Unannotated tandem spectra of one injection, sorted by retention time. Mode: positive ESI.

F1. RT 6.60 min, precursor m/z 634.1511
Dominant (50-100%): 634.1516 | Minor (5-20%): 358.0671 / 357.0682 / 356.0684 / 355.0694 / 301.0617 / 300.0648 / 288.0067 / 225.0559 / 224.0663

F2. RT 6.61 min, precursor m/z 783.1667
Dominant (50-100%): 783.1676 | Minor (5-20%): 431.0879 / 357.0709 / 355.0698 / 299.0608 / 224.0639 / 223.0647 / 124.0881 | Trace (0-5%): 356.0724 / 118.1240

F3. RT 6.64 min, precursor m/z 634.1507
Dominant (50-100%): 634.1528 | Minor (5-20%): 359.0539 / 357.0721 / 356.0740 / 303.0559 / 301.0519 / 300.0643 / 287.0101 / 225.0704 / 223.0616

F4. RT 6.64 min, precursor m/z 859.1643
Dominant (50-100%): 859.1678 | Minor (5-20%): 857.1884 / 415.0360 / 223.0663 | Trace (0-5%): 519.2823 / 446.0843 / 360.0306 / 359.0310 / 355.0735 / 299.2706

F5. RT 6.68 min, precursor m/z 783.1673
Dominant (50-100%): 783.1680 | Major (20-50%): 124.0882 | Minor (5-20%): 781.2090 / 663.4567 / 608.3987 / 607.3956 / 551.3293 / 413.2636 / 357.0676 / 118.1235

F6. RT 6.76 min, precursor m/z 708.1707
Dominant (50-100%): 708.1698 | Minor (5-20%): 361.0285 / 358.0699 / 357.0703 / 356.0716 / 355.0710 / 301.0601 / 299.0620 | Trace (0-5%): 225.0603 / 224.0655

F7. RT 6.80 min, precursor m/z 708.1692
Dominant (50-100%): 708.1693 | Minor (5-20%): 358.0683 / 357.0692 / 356.0709 / 355.0700 / 301.0604 / 299.0650 | Trace (0-5%): 361.0267 / 300.0635 / 223.0641

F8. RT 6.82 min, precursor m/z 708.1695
Dominant (50-100%): 708.1697 | Minor (5-20%): 358.0685 / 357.0693 / 356.0721 / 355.0710 / 301.0593 / 223.0648 | Trace (0-5%): 361.0286 / 300.0625 / 299.0654

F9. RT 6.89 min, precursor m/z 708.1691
Dominant (50-100%): 708.1697 | Minor (5-20%): 358.0720 / 357.0686 / 356.0692 / 355.0700 / 301.0589 / 225.0606 / 223.0628 | Trace (0-5%): 299.0647 / 287.0078

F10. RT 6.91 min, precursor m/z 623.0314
Dominant (50-100%): 623.0314 / 540.0057 | Major (20-50%): 558.0164 / 477.9889 | Minor (5-20%): 541.0063 / 475.9932 / 455.9868 / 415.9734 / 413.9763 / 393.9704

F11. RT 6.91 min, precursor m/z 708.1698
Dominant (50-100%): 708.1708 | Minor (5-20%): 362.0284 / 361.0273 / 358.0689 / 357.0681 / 356.0704 / 300.0621 / 223.0650 | Trace (0-5%): 355.0729 / 287.0081

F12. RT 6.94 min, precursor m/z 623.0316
Dominant (50-100%): 623.0310 / 540.0056 | Major (20-50%): 558.0167 / 477.9888 | Minor (5-20%): 541.0086 / 475.9940 / 455.9873 / 413.9762 / 393.9698 / 331.9550

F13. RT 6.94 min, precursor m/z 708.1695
Dominant (50-100%): 708.1700 | Minor (5-20%): 358.0705 / 357.0700 / 356.0701 / 301.0613 / 299.0631 | Trace (0-5%): 361.0270 / 360.0285 / 359.0655 / 223.0622

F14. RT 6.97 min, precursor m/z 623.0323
Dominant (50-100%): 623.0322 / 540.0059 | Major (20-50%): 558.0165 / 477.9894 | Minor (5-20%): 541.0084 / 475.9930 / 455.9870 / 415.9717 / 413.9768 / 393.9707

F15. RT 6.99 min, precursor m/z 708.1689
Dominant (50-100%): 708.1670 | Minor (5-20%): 705.5134 / 448.1171 / 361.0223 / 359.0629 / 358.0736 / 357.0657 / 355.0847 / 223.0636

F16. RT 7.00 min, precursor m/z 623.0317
Dominant (50-100%): 623.0322 / 540.0061 | Major (20-50%): 558.0164 / 477.9898 | Minor (5-20%): 475.9938 / 455.9875 / 415.9719 / 413.9777 / 393.9703 / 331.9532

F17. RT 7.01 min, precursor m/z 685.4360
Dominant (50-100%): 685.4344 | Minor (5-20%): 359.0287 / 355.0706 | Trace (0-5%): 429.0883 / 371.0992 / 356.0718 / 299.0605 / 286.0116 / 285.0110 / 223.0636

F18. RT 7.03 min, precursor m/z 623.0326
Dominant (50-100%): 623.0321 / 540.0060 | Major (20-50%): 558.0173 / 477.9895 | Minor (5-20%): 541.0083 / 475.9946 / 455.9875 / 415.9736 / 413.9776 / 393.9713

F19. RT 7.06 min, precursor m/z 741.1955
Dominant (50-100%): 299.0623 | Major (20-50%): 359.0293 / 300.0624 / 239.0953 / 225.0439 / 167.0563 / 149.0451 | Minor (5-20%): 415.0399 / 355.0710 / 344.9780

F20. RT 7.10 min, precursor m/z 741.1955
Dominant (50-100%): 359.0293 / 299.0626 | Major (20-50%): 415.0376 / 300.0629 / 239.0962 / 225.0434 / 167.0559 / 149.0456 | Minor (5-20%): 360.0289 / 355.0711

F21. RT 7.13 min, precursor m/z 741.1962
Dominant (50-100%): 359.0287 / 299.0627 | Major (20-50%): 415.0382 / 355.0714 / 300.0626 / 239.0954 / 225.0441 / 167.0560 / 149.0455 | Minor (5-20%): 360.0297

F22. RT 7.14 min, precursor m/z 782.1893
Dominant (50-100%): 782.1896 | Major (20-50%): 357.0684 | Minor (5-20%): 373.1013 / 361.0259 / 358.0673 / 356.0717 / 355.0710 / 301.0627 / 299.0634 / 124.0877

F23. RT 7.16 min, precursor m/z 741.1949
Dominant (50-100%): 359.0287 / 299.0625 | Major (20-50%): 415.0375 / 355.0703 / 300.0634 / 239.0959 / 225.0437 / 167.0561 / 149.0459 | Minor (5-20%): 360.0298

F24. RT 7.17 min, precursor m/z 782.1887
Dominant (50-100%): 782.1883 | Minor (5-20%): 361.0273 / 358.0688 / 357.0695 / 356.0699 / 355.0699 / 301.0609 / 300.0633 / 299.0647 / 223.0643

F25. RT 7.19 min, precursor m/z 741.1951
Dominant (50-100%): 359.0293 / 299.0623 | Major (20-50%): 415.0371 / 300.0631 / 239.0958 / 225.0435 / 167.0561 / 149.0457 | Minor (5-20%): 360.0300 / 355.0709

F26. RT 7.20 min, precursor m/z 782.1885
Dominant (50-100%): 782.1888 | Minor (5-20%): 373.1009 / 361.0272 / 358.0706 / 357.0684 / 356.0712 / 355.0708 / 301.0607 / 299.0630 / 223.0643

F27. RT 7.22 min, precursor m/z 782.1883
Dominant (50-100%): 782.1880 | Major (20-50%): 357.0687 | Minor (5-20%): 361.0289 / 358.0698 / 356.0706 / 355.0706 / 301.0596 / 300.0630 / 299.0631 / 223.0632

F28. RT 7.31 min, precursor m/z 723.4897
Dominant (50-100%): 685.4373 / 607.3927 / 551.3292 / 495.2664 | Major (20-50%): 686.4385 / 664.4614 / 663.4532 / 608.3941 / 552.3313 | Minor (5-20%): 496.2687

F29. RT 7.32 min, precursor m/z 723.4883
Dominant (50-100%): 685.4354 / 607.3913 / 551.3296 / 495.2659 | Major (20-50%): 686.4406 / 663.4528 / 608.3963 / 552.3335 | Minor (5-20%): 664.4556 / 496.2658

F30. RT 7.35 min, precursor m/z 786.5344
Dominant (50-100%): 124.0879 | Major (20-50%): 663.4539 / 607.3931 / 551.3263 / 495.2662 | Minor (5-20%): 784.1855 / 664.4579 / 608.3942 / 552.3326 / 496.2675

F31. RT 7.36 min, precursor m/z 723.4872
Dominant (50-100%): 685.4365 / 607.3907 / 551.3292 | Major (20-50%): 686.4407 / 663.4536 / 608.3983 / 552.3317 / 495.2669 | Minor (5-20%): 664.4587 / 496.2719

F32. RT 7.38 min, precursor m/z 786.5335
Dominant (50-100%): 124.0875 | Major (20-50%): 663.4567 / 607.3898 / 551.3287 / 495.2654 | Minor (5-20%): 664.4567 / 608.3931 / 552.3324 / 496.2724 / 125.0899

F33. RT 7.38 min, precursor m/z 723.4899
Dominant (50-100%): 685.4366 / 607.3901 / 551.3284 | Major (20-50%): 686.4399 / 663.4535 / 552.3329 / 495.2661 | Minor (5-20%): 664.4555 / 608.3942 / 496.2693

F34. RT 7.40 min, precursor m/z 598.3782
Dominant (50-100%): 124.0873 | Minor (5-20%): 301.0569 / 300.0589 / 299.0646 / 149.0451 / 125.0906 / 123.0446 | Trace (0-5%): 595.4021 / 413.2670 / 223.0679

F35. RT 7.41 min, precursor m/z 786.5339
Dominant (50-100%): 124.0876 | Major (20-50%): 663.4566 / 607.3893 / 552.3320 / 551.3276 | Minor (5-20%): 664.4579 / 608.3965 / 496.2692 / 495.2642 / 125.0897

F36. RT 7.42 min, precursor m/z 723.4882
Dominant (50-100%): 685.4364 | Major (20-50%): 686.4387 / 663.4551 / 607.3929 / 551.3292 / 495.2670 | Minor (5-20%): 664.4558 / 608.3935 / 552.3312 / 496.2687

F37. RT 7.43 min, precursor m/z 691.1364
Dominant (50-100%): 691.1348 | Minor (5-20%): 688.4476 / 687.4435 / 358.0740 / 355.0729 / 301.0634 / 299.0673 / 285.0064 / 225.0589 / 223.0612

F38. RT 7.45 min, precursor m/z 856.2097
Dominant (50-100%): 856.2076 / 357.0688 / 356.0718 | Major (20-50%): 373.1003 / 361.0269 / 358.0696 / 355.0702 / 301.0611 / 299.0628 | Minor (5-20%): 431.0880

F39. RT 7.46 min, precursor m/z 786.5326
Dominant (50-100%): 124.0875 | Major (20-50%): 663.4523 / 608.3932 / 607.3935 / 551.3313 / 495.2646 | Minor (5-20%): 664.4576 / 552.3300 / 496.2643 | Trace (0-5%): 125.0906

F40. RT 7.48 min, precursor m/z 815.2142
Dominant (50-100%): 355.0712 / 299.0623 | Major (20-50%): 359.0291 / 356.0699 / 239.0950 / 167.0551 | Minor (5-20%): 415.0386 / 285.0098 / 225.0428 / 149.0451

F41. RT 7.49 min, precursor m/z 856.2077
Dominant (50-100%): 856.2078 / 357.0682 / 355.0705 | Major (20-50%): 373.1006 / 361.0273 / 359.0283 / 358.0684 / 356.0711 / 301.0612 / 299.0634

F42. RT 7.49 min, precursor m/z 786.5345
Dominant (50-100%): 124.0877 | Major (20-50%): 663.4544 / 607.3906 / 551.3282 / 495.2656 | Minor (5-20%): 664.4615 / 608.3983 / 552.3368 / 496.2737 / 125.0905

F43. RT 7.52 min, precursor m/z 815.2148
Dominant (50-100%): 355.0710 / 299.0624 / 239.0957 | Major (20-50%): 359.0297 / 356.0720 / 285.0120 / 167.0569 | Minor (5-20%): 415.0387 / 300.0633 / 225.0443

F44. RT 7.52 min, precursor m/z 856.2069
Dominant (50-100%): 856.2065 / 357.0689 / 356.0710 / 355.0708 | Major (20-50%): 373.0995 / 361.0281 / 359.0293 / 358.0677 / 299.0630 / 223.0640

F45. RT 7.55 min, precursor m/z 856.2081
Dominant (50-100%): 856.2072 / 357.0688 | Major (20-50%): 373.0989 / 361.0265 / 358.0692 / 356.0712 / 355.0710 / 299.0636 | Minor (5-20%): 301.0604 / 223.0638

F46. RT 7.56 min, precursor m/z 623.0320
Dominant (50-100%): 623.0308 / 540.0059 | Major (20-50%): 558.0174 / 477.9892 | Minor (5-20%): 541.0101 / 475.9938 / 455.9867 / 415.9732 / 413.9760 / 393.9715

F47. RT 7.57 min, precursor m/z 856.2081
Dominant (50-100%): 856.2075 / 357.0686 / 356.0717 | Major (20-50%): 373.0995 / 361.0282 / 359.0295 / 358.0693 / 355.0703 / 301.0601 / 299.0642

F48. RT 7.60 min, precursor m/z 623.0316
Dominant (50-100%): 623.0310 / 540.0065 | Major (20-50%): 558.0164 / 477.9903 | Minor (5-20%): 541.0076 / 475.9931 / 455.9861 / 415.9735 / 413.9761 / 393.9715

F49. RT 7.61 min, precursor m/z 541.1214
Dominant (50-100%): 541.1223 | Minor (5-20%): 301.0601 | Trace (0-5%): 497.2799 / 417.0370 / 361.0298 / 346.9724 / 300.0634 / 299.0617 / 282.2813 / 167.0568

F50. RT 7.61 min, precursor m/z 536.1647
Dominant (50-100%): 299.0620 | Major (20-50%): 415.0366 / 300.0628 / 167.0560 / 149.0454 | Minor (5-20%): 359.0285 / 344.9769 / 301.0605 / 282.2816 / 281.0515

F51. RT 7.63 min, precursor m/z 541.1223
Dominant (50-100%): 541.1220 | Minor (5-20%): 301.0614 / 299.0617 | Trace (0-5%): 497.2762 / 346.9758 / 302.0659 / 300.0623 / 283.2845 / 282.2809 / 167.0565

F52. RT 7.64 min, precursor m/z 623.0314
Dominant (50-100%): 623.0341 / 540.0055 | Major (20-50%): 558.0186 / 477.9915 | Minor (5-20%): 541.0078 / 475.9946 / 455.9851 / 413.9736 / 393.9700 / 331.9530

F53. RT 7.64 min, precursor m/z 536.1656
Dominant (50-100%): 299.0622 | Major (20-50%): 300.0617 / 167.0555 / 149.0454 | Minor (5-20%): 415.0362 / 359.0303 / 344.9745 / 301.0587 / 282.2804 / 281.0512

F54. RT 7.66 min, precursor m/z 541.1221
Dominant (50-100%): 541.1212 | Trace (0-5%): 417.0333 / 346.9737 / 301.0592 / 300.0615 / 299.0608 / 283.2813 / 240.0975 / 167.0560 / 149.0439

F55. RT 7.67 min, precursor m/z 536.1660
Dominant (50-100%): 299.0629 | Major (20-50%): 300.0630 / 167.0567 | Minor (5-20%): 415.0376 / 359.0285 / 344.9792 / 301.0591 / 281.0527 / 239.0945 / 149.0448

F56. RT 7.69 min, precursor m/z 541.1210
Dominant (50-100%): 541.1213 | Minor (5-20%): 301.0600 | Trace (0-5%): 361.0293 / 346.9748 / 302.0594 / 300.0620 / 299.0598 / 225.0500 / 167.0551 / 149.0444

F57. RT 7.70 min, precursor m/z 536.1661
Dominant (50-100%): 299.0619 | Major (20-50%): 300.0634 / 167.0559 / 149.0455 | Minor (5-20%): 415.0356 / 359.0283 / 344.9774 / 301.0598 / 281.0532 / 239.0980

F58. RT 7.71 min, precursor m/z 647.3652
Dominant (50-100%): 647.3627 | Minor (5-20%): 609.4221 / 608.4233 / 132.1021 | Trace (0-5%): 645.4678 / 588.5514 / 104.9926 / 86.0970

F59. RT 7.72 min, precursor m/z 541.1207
Dominant (50-100%): 541.1211 | Minor (5-20%): 301.0608 / 299.0627 | Trace (0-5%): 497.2783 / 417.0372 / 346.9756 / 302.0645 / 300.0687 / 283.2836 / 167.0567

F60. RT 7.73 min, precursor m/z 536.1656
Dominant (50-100%): 299.0632 | Major (20-50%): 415.0360 / 344.9774 / 300.0623 / 167.0567 / 149.0458 | Minor (5-20%): 359.0296 / 301.0611 / 282.2818 / 239.0970

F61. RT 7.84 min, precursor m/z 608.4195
Dominant (50-100%): 608.4225 | Trace (0-5%): 565.9097 / 547.9038 / 311.3160 / 237.1160 / 118.1232 / 107.9663 / 104.9925 / 86.0970

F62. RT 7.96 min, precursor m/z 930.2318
Dominant (50-100%): 357.0689 / 356.0713 / 355.0710 | Major (20-50%): 930.2264 / 431.0873 / 373.0985 / 372.1017 / 371.1023 / 359.0294 / 299.0628

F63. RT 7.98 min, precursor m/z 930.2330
Dominant (50-100%): 357.0684 / 356.0714 / 355.0703 | Major (20-50%): 930.2233 / 431.0867 / 373.1001 / 371.1025 / 361.0278 / 358.0691 / 299.0633

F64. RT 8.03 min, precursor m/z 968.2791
Dominant (50-100%): 429.0894 / 359.0282 / 356.0708 / 355.0706 / 299.0612 | Major (20-50%): 430.0916 / 371.1021 / 357.0724 / 239.0977 / 223.0644

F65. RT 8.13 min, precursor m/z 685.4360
Dominant (50-100%): 685.4358

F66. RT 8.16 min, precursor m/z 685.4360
Dominant (50-100%): 685.4359

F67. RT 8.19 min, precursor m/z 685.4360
Dominant (50-100%): 685.4355

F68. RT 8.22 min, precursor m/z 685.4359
Dominant (50-100%): 685.4360

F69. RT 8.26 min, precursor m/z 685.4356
Dominant (50-100%): 685.4355

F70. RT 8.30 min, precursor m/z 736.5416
Dominant (50-100%): 663.4523 / 607.3930 / 551.3261 / 74.0983 | Major (20-50%): 664.4636 / 608.3948 / 552.3269 / 495.2631 / 72.0825 | Minor (5-20%): 76.0773

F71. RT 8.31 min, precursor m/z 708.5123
Dominant (50-100%): 663.4538 / 607.3915 / 551.3320 / 495.2678 | Major (20-50%): 664.4595 / 608.3947 / 552.3347 / 496.2686 | Minor (5-20%): 609.3948 / 553.3309

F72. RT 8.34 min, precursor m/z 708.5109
Dominant (50-100%): 607.3918 / 551.3262 / 495.2668 | Major (20-50%): 664.4558 / 663.4527 / 608.3953 / 552.3347 | Minor (5-20%): 665.4575 / 496.2720 | Trace (0-5%): 687.4800

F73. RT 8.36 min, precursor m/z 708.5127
Dominant (50-100%): 663.4531 / 608.3929 / 607.3926 / 551.3310 / 495.2682 | Major (20-50%): 664.4595 / 552.3369 | Minor (5-20%): 665.4670 / 553.3314 / 496.2698

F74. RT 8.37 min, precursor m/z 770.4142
Dominant (50-100%): 686.4385 / 685.4354 | Minor (5-20%): 687.4432 / 108.0819 | Trace (0-5%): 607.3944 / 551.3333 / 359.0363 / 355.0694 / 109.0773 / 104.1085

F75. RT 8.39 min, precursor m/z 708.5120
Dominant (50-100%): 663.4559 / 608.3967 / 607.3921 / 551.3289 / 495.2678 | Major (20-50%): 664.4581 / 552.3362 / 496.2703 | Minor (5-20%): 553.3397 / 439.2114

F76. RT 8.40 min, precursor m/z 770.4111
Dominant (50-100%): 686.4395 / 685.4368 | Minor (5-20%): 687.4373 / 104.1095 | Trace (0-5%): 767.6805 / 663.4571 / 607.3906 / 355.0686 / 110.0604 / 108.0801

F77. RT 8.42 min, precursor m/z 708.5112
Dominant (50-100%): 663.4544 / 607.3922 / 551.3312 / 495.2659 | Major (20-50%): 664.4556 / 608.3926 / 552.3320 | Minor (5-20%): 687.4768 / 496.2719 / 439.2097

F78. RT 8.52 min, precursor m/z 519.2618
Dominant (50-100%): 519.2617 | Minor (5-20%): 517.4021 / 517.3644 | Trace (0-5%): 267.1218 / 221.1138 / 196.9963

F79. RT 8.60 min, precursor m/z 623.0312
Dominant (50-100%): 623.0334 / 540.0074 | Major (20-50%): 558.0146 / 477.9905 | Minor (5-20%): 541.0073 / 475.9950 / 455.9863 / 415.9717 / 393.9690 / 331.9509

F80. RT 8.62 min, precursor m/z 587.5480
Dominant (50-100%): 587.5491 | Minor (5-20%): 585.5332 / 585.4108 / 565.9123 | Trace (0-5%): 579.9271 / 525.8978 / 331.9264 / 318.9224 / 204.9260 / 196.9960

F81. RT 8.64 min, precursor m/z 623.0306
Dominant (50-100%): 623.0312 / 540.0045 | Major (20-50%): 558.0179 / 477.9928 | Minor (5-20%): 541.0146 / 475.9878 / 455.9847 / 415.9711 / 393.9697 / 331.9489

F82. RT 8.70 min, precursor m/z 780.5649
Dominant (50-100%): 118.1238 | Major (20-50%): 663.4498 / 607.3888 / 551.3314 | Minor (5-20%): 664.4605 / 608.3920 / 495.2661 / 119.1264 / 118.0883 / 116.1430

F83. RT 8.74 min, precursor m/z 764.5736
Dominant (50-100%): 102.1288 | Minor (5-20%): 685.4387 / 608.4017 / 607.3945 / 551.3286 / 103.1315 / 101.0734 | Trace (0-5%): 285.1326 / 283.2766 / 104.1095

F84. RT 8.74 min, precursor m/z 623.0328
Dominant (50-100%): 623.0301 / 540.0048 | Major (20-50%): 558.0165 / 477.9892 | Minor (5-20%): 541.0085 / 475.9950 / 455.9943 / 415.9721 / 393.9788 / 331.9562

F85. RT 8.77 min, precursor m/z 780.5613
Dominant (50-100%): 118.1235 | Major (20-50%): 663.4551 / 607.3924 | Minor (5-20%): 664.4542 / 608.3929 / 552.3276 / 551.3320 / 495.2630 / 122.0960 / 119.1264

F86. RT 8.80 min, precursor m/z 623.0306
Dominant (50-100%): 623.0318 / 540.0069 | Major (20-50%): 558.0166 / 477.9881 | Minor (5-20%): 541.0108 / 475.9902 / 455.9893 / 413.9744 / 393.9690 / 331.9505

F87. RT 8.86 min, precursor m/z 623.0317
Dominant (50-100%): 623.0305 / 540.0041 | Major (20-50%): 558.0173 / 477.9883 | Minor (5-20%): 541.0103 / 475.9953 / 455.9851 / 415.9701 / 413.9820 / 331.9494

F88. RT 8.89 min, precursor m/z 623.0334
Dominant (50-100%): 623.0300 / 540.0046 | Major (20-50%): 558.0197 | Minor (5-20%): 541.0114 / 477.9881 / 475.9919 / 455.9873 / 415.9745 / 413.9781 / 393.9707

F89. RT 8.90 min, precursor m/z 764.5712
Dominant (50-100%): 102.1285 | Minor (5-20%): 685.4304 / 103.1324 | Trace (0-5%): 762.4330 / 607.3912 / 551.3262 / 104.1080 / 101.0718

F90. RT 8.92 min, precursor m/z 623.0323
Dominant (50-100%): 623.0308 / 540.0052 | Major (20-50%): 558.0196 / 477.9895 | Minor (5-20%): 541.0163 / 475.9925 / 455.9883 / 413.9761 / 393.9712 / 289.9412

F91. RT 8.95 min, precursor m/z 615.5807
Dominant (50-100%): 615.5812 | Trace (0-5%): 613.5695 / 613.4252 / 612.5737 / 425.2158 / 196.9976 / 193.0840 / 107.9674

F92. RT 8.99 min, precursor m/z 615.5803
Dominant (50-100%): 615.5828 | Trace (0-5%): 613.5576 / 613.4575 / 613.3367 / 441.2129 / 179.0718 / 123.0431

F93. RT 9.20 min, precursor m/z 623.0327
Dominant (50-100%): 623.0327 / 540.0065 | Major (20-50%): 558.0160 / 477.9888 | Minor (5-20%): 541.0102 / 475.9934 / 455.9868 / 415.9721 / 413.9752 / 393.9713

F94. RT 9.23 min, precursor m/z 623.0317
Dominant (50-100%): 623.0305 / 540.0064 | Major (20-50%): 558.0149 / 477.9901 | Minor (5-20%): 541.0102 / 475.9959 / 455.9882 / 415.9725 / 413.9754 / 393.9724

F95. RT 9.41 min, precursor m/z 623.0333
Dominant (50-100%): 623.0316 / 540.0062 | Major (20-50%): 558.0178 / 477.9898 | Minor (5-20%): 541.0104 / 475.9944 / 455.9867 / 415.9734 / 413.9774 / 393.9720

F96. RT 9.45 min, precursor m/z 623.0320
Dominant (50-100%): 623.0324 / 540.0062 | Major (20-50%): 558.0174 / 477.9894 | Minor (5-20%): 541.0083 / 475.9940 / 455.9870 / 415.9728 / 413.9763 / 393.9710

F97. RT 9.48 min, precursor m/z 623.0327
Dominant (50-100%): 623.0326 / 540.0068 | Major (20-50%): 558.0168 / 477.9899 | Minor (5-20%): 541.0098 / 475.9941 / 455.9879 / 415.9733 / 413.9792 / 393.9707

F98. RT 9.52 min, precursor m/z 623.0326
Dominant (50-100%): 623.0320 / 540.0059 | Major (20-50%): 558.0179 / 477.9903 | Minor (5-20%): 541.0090 / 475.9937 / 455.9885 / 415.9715 / 413.9774 / 393.9709

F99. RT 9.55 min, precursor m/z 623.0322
Dominant (50-100%): 623.0323 / 540.0067 | Major (20-50%): 558.0172 / 477.9903 | Minor (5-20%): 541.0089 / 475.9944 / 455.9881 / 415.9727 / 413.9769 / 393.9717

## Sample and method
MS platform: impact HD
Run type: standard
Data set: Mixture of 33 substrates commonly found in diet - Stability test
Tags: chemical standards, food compounds
